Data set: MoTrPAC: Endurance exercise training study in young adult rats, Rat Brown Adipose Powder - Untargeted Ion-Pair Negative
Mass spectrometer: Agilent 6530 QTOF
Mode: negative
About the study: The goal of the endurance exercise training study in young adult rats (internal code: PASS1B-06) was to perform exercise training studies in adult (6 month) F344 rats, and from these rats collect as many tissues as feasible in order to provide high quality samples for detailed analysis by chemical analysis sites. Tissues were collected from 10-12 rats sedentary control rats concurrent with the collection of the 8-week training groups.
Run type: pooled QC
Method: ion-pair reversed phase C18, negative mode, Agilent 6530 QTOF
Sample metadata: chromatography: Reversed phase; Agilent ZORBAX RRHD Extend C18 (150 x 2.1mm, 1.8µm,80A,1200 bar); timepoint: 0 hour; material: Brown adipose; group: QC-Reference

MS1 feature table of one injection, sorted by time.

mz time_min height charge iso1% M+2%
640.034 13.31 2.8e3 - - -
829.048 13.31 2.7e3 - - -
413.006 13.31 2.6e3 - - -
556.027 13.31 2.4e3 - - -
415.014 13.31 2.0e3 - - -
865.050 13.31 2.0e3 - - -
603.032 13.32 4.4e3 - - -
699.040 13.32 4.0e3 - - -
763.048 13.32 3.6e3 - - -
451.004 13.32 3.3e3 - - -
803.046 13.32 3.2e3 - - -
652.041 13.32 3.0e3 - - -
449.012 13.32 3.0e3 - - -
841.047 13.32 2.7e3 - - -
570.030 13.32 2.6e3 - - -
374.998 13.32 2.0e3 - - -
885.059 13.32 2.0e3 - - -
627.031 13.34 5.7e3 - - -
625.035 13.34 5.6e3 - - -
663.029 13.34 5.4e3 - - -
575.031 13.34 5.0e3 - - -
607.032 13.34 4.9e3 1 57 -
721.040 13.34 4.6e3 - - -
561.028 13.34 4.5e3 - - -
475.005 13.34 3.2e3 - - -
813.052 13.34 3.1e3 1 56 92
564.031 13.34 2.9e3 - - -
437.012 13.34 2.9e3 - - -
588.029 13.34 2.9e3 - - -
831.048 13.34 2.7e3 - - -
550.015 13.34 2.5e3 - - -
534.025 13.34 2.5e3 - - -
358.198 13.34 2.4e3 - - -
410.999 13.34 1.9e3 - - -
583.030 13.36 5.7e3 1 49 74
613.027 13.36 5.6e3 - - -
595.028 13.36 5.4e3 - - -
659.036 13.36 5.4e3 1 58 102
685.038 13.36 5.1e3 - - -
693.041 13.36 4.7e3 - - -
545.019 13.36 4.5e3 - - -
571.026 13.36 4.1e3 1 50 -
785.049 13.36 3.9e3 - - -
483.010 13.36 3.7e3 - - -
594.031 13.36 3.3e3 - - -
656.045 13.36 3.1e3 - - -
431.004 13.36 2.7e3 - - -
407.002 13.36 2.4e3 - - -
820.055 13.36 2.4e3 - - -
592.031 13.36 2.4e3 - - -
443.006 13.36 2.3e3 - - -
636.045 13.36 2.1e3 - - -
601.028 13.37 6.5e3 1 41 -
633.032 13.37 6.4e3 - - -
675.036 13.37 5.4e3 1 54 101
547.023 13.37 5.0e3 - - -
573.016 13.37 4.6e3 - - -
723.041 13.37 4.5e3 - - -
529.022 13.37 4.5e3 1 38 -
621.037 13.37 4.2e3 - - -
509.017 13.37 3.7e3 1 34 -
493.015 13.37 3.6e3 - - -
507.017 13.37 3.5e3 - - -
636.036 13.37 3.1e3 - - -
582.023 13.37 2.7e3 - - -
843.060 13.37 2.6e3 - - -
672.051 13.37 2.5e3 - - -
578.033 13.37 2.5e3 - - -
540.017 13.37 2.2e3 - - -
826.024 13.37 2.2e3 - - -
863.064 13.37 2.1e3 - - -
732.051 13.37 2.0e3 - - -
520.011 13.37 1.9e3 - - -
502.020 13.37 1.9e3 - - -
645.031 13.39 5.6e3 1 58 104
741.041 13.39 5.3e3 - - -
711.037 13.39 5.2e3 - - -
715.040 13.39 5.2e3 1 49 -
631.027 13.39 5.2e3 - - -
599.023 13.39 5.1e3 - - -
673.040 13.39 5.1e3 - - -
639.035 13.39 5.0e3 1 56 97
721.042 13.39 5.0e3 - - -
679.037 13.39 5.0e3 - - -
523.012 13.39 4.9e3 - - -
567.019 13.39 4.6e3 1 51 -
541.010 13.39 4.2e3 - - -
769.048 13.39 3.9e3 - - -
543.023 13.39 3.9e3 - - -
781.047 13.39 3.8e3 - - -
495.013 13.39 3.7e3 - - -
783.055 13.39 3.6e3 - - -
610.037 13.39 3.6e3 - - -
628.037 13.39 3.5e3 - - -
642.041 13.39 3.3e3 - - -
779.047 13.39 3.2e3 - - -
441.002 13.39 3.2e3 - - -
843.049 13.39 2.6e3 - - -
1124.211 13.39 2.2e3 - - -
560.034 13.39 2.1e3 - - -
845.055 13.39 2.1e3 - - -
615.033 13.41 6.0e3 - - -
611.030 13.41 5.7e3 - - -
637.027 13.41 5.6e3 - - -
617.025 13.41 5.5e3 1 52 -
703.039 13.41 4.7e3 - - -
687.040 13.41 4.3e3 - - -
773.045 13.41 4.0e3 - - -
612.033 13.41 3.8e3 - - -
614.030 13.41 3.3e3 - - -
819.050 13.41 3.2e3 - - -
479.013 13.41 3.1e3 - - -
418.998 13.41 3.1e3 - - -
668.047 13.41 2.5e3 - - -
702.045 13.41 2.5e3 - - -
861.050 13.41 2.3e3 - - -
514.019 13.41 2.3e3 - - -
562.032 13.41 2.2e3 - - -
657.036 13.42 5.7e3 1 54 -
691.038 13.42 5.1e3 - - -
589.024 13.42 4.9e3 - - -
655.034 13.42 4.9e3 - - -
551.017 13.42 4.5e3 - - -
653.031 13.42 4.4e3 - - -
575.019 13.42 4.0e3 - - -
598.036 13.42 3.5e3 - - -
869.066 13.42 2.7e3 1 55 -
847.055 13.42 2.1e3 - - -
555.017 13.44 5.5e3 3 120 -
625.028 13.44 4.7e3 - - -
596.031 13.44 3.4e3 - - -
477.015 13.44 3.2e3 - - -
680.039 13.44 3.2e3 - - -
851.050 13.44 2.6e3 - - -
570.022 13.44 2.5e3 - - -
516.019 13.44 2.1e3 - - -
458.239 13.46 5.3e3 - - -
623.030 13.46 5.1e3 - - -
591.022 13.46 5.0e3 - - -
684.239 13.46 4.8e3 - - -
707.037 13.46 4.7e3 - - -
689.037 13.46 4.6e3 - - -
609.027 13.46 4.4e3 - - -
769.217 13.46 3.9e3 - - -
809.051 13.46 3.6e3 1 65 -
513.013 13.46 3.3e3 - - -
939.169 13.46 3.1e3 - - -
471.006 13.46 3.0e3 - - -
658.050 13.46 2.9e3 - - -
1024.150 13.46 2.8e3 - - -
620.037 13.46 2.7e3 - - -
829.055 13.46 2.7e3 - - -
827.050 13.46 2.6e3 - - -
857.056 13.46 2.3e3 - - -
585.328 13.46 2.2e3 - - -
447.002 13.46 2.1e3 - - -
875.055 13.46 1.9e3 - - -
651.031 13.47 6.4e3 - - -
587.021 13.47 6.1e3 - - -
727.036 13.47 5.9e3 - - -
753.046 13.47 4.3e3 1 57 -
699.028 13.47 3.9e3 - - -
561.021 13.47 3.7e3 - - -
616.034 13.47 3.4e3 - - -
793.048 13.47 3.4e3 - - -
854.194 13.47 3.3e3 - - -
803.054 13.47 3.3e3 - - -
638.035 13.47 2.8e3 - - -
748.050 13.47 2.8e3 - - -
576.023 13.47 2.8e3 - - -
604.034 13.47 2.3e3 - - -
766.048 13.47 2.3e3 - - -
892.209 13.47 2.0e3 - - -
406.995 13.47 2.0e3 - - -
126.989 13.47 1.9e3 - - -
560.022 13.47 1.9e3 - - -
629.031 13.49 5.7e3 - - -
605.020 13.49 5.4e3 - - -
683.036 13.49 5.4e3 1 50 -
713.036 13.49 4.9e3 - - -
593.024 13.49 4.9e3 - - -
735.045 13.49 4.4e3 1 67 -
805.050 13.49 3.8e3 1 60 -
501.011 13.49 3.8e3 - - -
763.040 13.49 3.6e3 - - -
672.042 13.49 3.4e3 - - -
726.042 13.49 3.4e3 - - -
624.033 13.49 3.3e3 - - -
678.038 13.49 3.2e3 - - -
600.025 13.49 2.7e3 - - -
825.054 13.49 2.7e3 - - -
831.055 13.49 2.6e3 - - -
469.007 13.49 2.5e3 - - -
412.999 13.49 1.9e3 - - -
865.057 13.49 1.9e3 - - -
749.049 13.51 4.3e3 - - -
775.045 13.51 4.3e3 - - -
667.033 13.51 4.3e3 - - -
553.018 13.51 4.1e3 - - -
635.025 13.51 4.1e3 - - -
791.046 13.51 3.9e3 - - -
767.048 13.51 3.8e3 - - -
503.009 13.51 3.7e3 - - -
664.035 13.51 3.2e3 - - -
823.049 13.51 3.1e3 - - -
624.038 13.51 3.1e3 - - -
795.048 13.51 3.1e3 - - -
507.012 13.51 2.8e3 - - -
855.054 13.51 2.6e3 1 73 -
871.058 13.51 2.3e3 - - -
828.057 13.51 2.0e3 - - -
731.037 13.52 4.7e3 - - -
719.038 13.52 4.3e3 1 64 -
779.050 13.52 4.1e3 - - -
783.058 13.52 3.7e3 - - -
634.029 13.52 3.4e3 - - -
690.045 13.52 3.3e3 - - -
511.012 13.52 2.9e3 - - -
507.005 13.52 2.9e3 - - -
770.054 13.52 2.7e3 - - -
841.057 13.52 2.6e3 - - -
833.063 13.52 2.6e3 - - -
700.045 13.52 2.4e3 - - -
849.063 13.52 2.3e3 - - -
804.054 13.52 2.2e3 - - -
879.059 13.52 2.1e3 - - -
857.069 13.52 1.9e3 - - -
619.027 13.54 7.1e3 - - -
665.035 13.54 5.9e3 - - -
743.042 13.54 5.1e3 - - -
751.041 13.54 4.8e3 - - -
747.043 13.54 4.5e3 - - -
759.040 13.54 4.4e3 1 65 90
739.042 13.54 4.3e3 - - -
765.044 13.54 4.2e3 - - -
771.043 13.54 3.5e3 - - -
529.011 13.54 3.5e3 1 46 -
799.048 13.54 3.4e3 - - -
801.050 13.54 3.3e3 - - -
630.040 13.54 3.3e3 - - -
688.041 13.54 3.2e3 - - -
821.048 13.54 3.1e3 - - -
835.047 13.54 2.9e3 1 72 101
839.053 13.54 2.6e3 - - -
471.010 13.54 2.6e3 - - -
764.049 13.54 2.5e3 - - -
869.060 13.54 2.5e3 - - -
459.002 13.54 2.3e3 - - -
430.998 13.54 2.2e3 - - -
867.054 13.54 2.2e3 - - -
873.048 13.54 2.1e3 - - -
413.004 13.54 2.1e3 - - -
566.021 13.54 2.0e3 - - -
697.037 13.56 5.7e3 1 55 -
757.044 13.56 5.2e3 - - -
705.041 13.56 4.6e3 1 66 -
755.046 13.56 4.5e3 - - -
777.045 13.56 4.0e3 - - -
632.028 13.56 4.0e3 - - -
521.012 13.56 4.0e3 - - -
519.014 13.56 3.7e3 - - -
660.037 13.56 3.4e3 - - -
662.039 13.56 3.3e3 - - -
464.301 13.56 3.2e3 - - -
684.041 13.56 3.2e3 - - -
817.055 13.56 3.2e3 - - -
654.041 13.56 2.7e3 - - -
602.027 13.56 2.7e3 - - -
764.042 13.56 2.6e3 - - -
436.999 13.56 2.5e3 - - -
792.056 13.56 2.5e3 - - -
552.022 13.56 2.3e3 - - -
794.050 13.56 2.3e3 - - -
534.018 13.56 2.1e3 - - -
954.252 13.56 2.0e3 - - -
424.995 13.56 1.9e3 - - -
693.033 13.57 5.6e3 - - -
733.038 13.57 4.9e3 - - -
647.029 13.57 4.9e3 - - -
603.023 13.57 4.5e3 1 46 -
725.038 13.57 4.4e3 - - -
607.021 13.57 4.3e3 - - -
557.015 13.57 3.6e3 1 40 109
676.041 13.57 3.5e3 - - -
513.006 13.57 3.3e3 - - -
807.052 13.57 2.7e3 - - -
497.012 13.57 2.4e3 - - -
853.059 13.57 2.3e3 - - -
774.044 13.57 2.3e3 - - -
416.276 13.57 2.1e3 - - -
59.599 13.57 2.0e3 - - -
695.034 13.59 6.0e3 - - -
649.032 13.59 4.5e3 - - -
787.048 13.59 4.2e3 1 67 86
510.129 13.59 4.2e3 - - -
803.048 13.59 3.8e3 - - -
621.024 13.59 3.7e3 - - -
644.035 13.59 3.3e3 - - -
712.042 13.59 3.3e3 - - -
640.040 13.59 3.1e3 - - -
670.040 13.59 3.0e3 - - -
768.055 13.59 3.0e3 - - -
722.051 13.59 3.0e3 - - -
734.051 13.59 2.9e3 - - -
772.049 13.59 2.8e3 - - -
750.051 13.59 2.8e3 - - -
845.063 13.59 2.4e3 - - -
833.051 13.59 2.3e3 - - -
538.011 13.59 1.9e3 - - -
709.038 13.61 4.9e3 1 67 -
713.029 13.61 4.7e3 - - -
729.041 13.61 4.7e3 1 66 -
745.038 13.61 4.6e3 1 69 -
737.037 13.61 4.2e3 1 76 -
652.032 13.61 4.0e3 - - -
797.051 13.61 3.7e3 - - -
311.223 13.61 3.7e3 - - -
702.048 13.61 3.6e3 - - -
742.046 13.61 3.4e3 - - -
547.011 13.61 3.4e3 - - -
758.050 13.61 3.4e3 - - -
658.043 13.61 3.3e3 - - -
543.015 13.61 3.2e3 1 53 -
811.052 13.61 3.0e3 1 77 -
740.046 13.61 3.0e3 - - -
532.111 13.61 2.9e3 - - -
539.010 13.61 2.8e3 - - -
838.054 13.61 1.9e3 - - -
669.027 13.62 5.5e3 - - -
449.150 13.62 4.6e3 - - -
157.124 13.62 4.2e3 - - -
692.042 13.62 3.4e3 - - -
682.032 13.62 3.2e3 - - -
606.023 13.62 3.1e3 - - -
674.040 13.62 3.1e3 - - -
650.026 13.62 3.0e3 - - -
686.041 13.62 3.0e3 - - -
666.032 13.62 2.9e3 - - -
752.047 13.62 2.8e3 - - -
756.051 13.62 2.7e3 - - -
835.061 13.62 2.7e3 - - -
732.046 13.62 2.6e3 - - -
780.058 13.62 2.3e3 - - -
808.059 13.62 2.3e3 - - -
664.354 13.62 2.3e3 - - -
816.069 13.62 2.1e3 - - -
830.060 13.62 2.1e3 - - -
455.000 13.62 2.1e3 - - -
820.064 13.62 2.1e3 - - -
814.054 13.62 2.1e3 - - -
445.199 13.64 4.9e3 - - -
309.207 13.64 3.5e3 - - -
728.040 13.64 3.3e3 - - -
696.040 13.64 3.1e3 - - -
626.035 13.64 3.1e3 - - -
744.048 13.64 3.0e3 - - -
480.999 13.64 3.0e3 - - -
704.055 13.64 2.9e3 - - -
456.999 13.64 2.9e3 - - -
766.052 13.64 2.7e3 - - -
646.029 13.64 2.7e3 - - -
774.056 13.64 2.7e3 - - -
784.059 13.64 2.5e3 - - -
489.004 13.64 2.3e3 - - -
485.005 13.64 2.3e3 - - -
586.019 13.64 2.2e3 - - -
802.055 13.64 2.1e3 - - -
816.057 13.64 2.1e3 - - -
804.064 13.64 2.0e3 - - -
822.055 13.64 1.9e3 - - -
428.276 13.66 3.8e3 - - -
724.045 13.66 3.3e3 - - -
545.008 13.66 2.8e3 - - -
778.050 13.66 2.6e3 - - -
780.050 13.66 2.6e3 - - -
776.049 13.66 2.6e3 - - -
493.006 13.66 2.5e3 - - -
461.001 13.66 2.1e3 - - -
701.036 13.67 5.8e3 - - -
430.291 13.67 4.4e3 - - -
759.044 13.67 4.1e3 - - -
708.045 13.67 3.3e3 - - -
754.047 13.67 3.2e3 - - -
671.027 13.67 3.2e3 - - -
786.052 13.67 2.7e3 - - -
624.029 13.67 2.5e3 - - -
469.002 13.67 2.3e3 - - -
832.052 13.67 2.0e3 - - -
359.185 13.69 4.9e3 - - -
718.044 13.69 3.3e3 - - -
722.043 13.69 3.3e3 - - -
459.091 13.69 3.3e3 - - -
716.044 13.69 2.9e3 - - -
636.027 13.69 2.4e3 - - -
801.047 13.69 2.2e3 - - -
911.001 13.69 2.0e3 - - -
846.069 13.69 2.0e3 - - -
1166.696 13.70 7.9e3 - - -
681.032 13.70 4.8e3 - - -
834.054 13.70 2.7e3 - - -
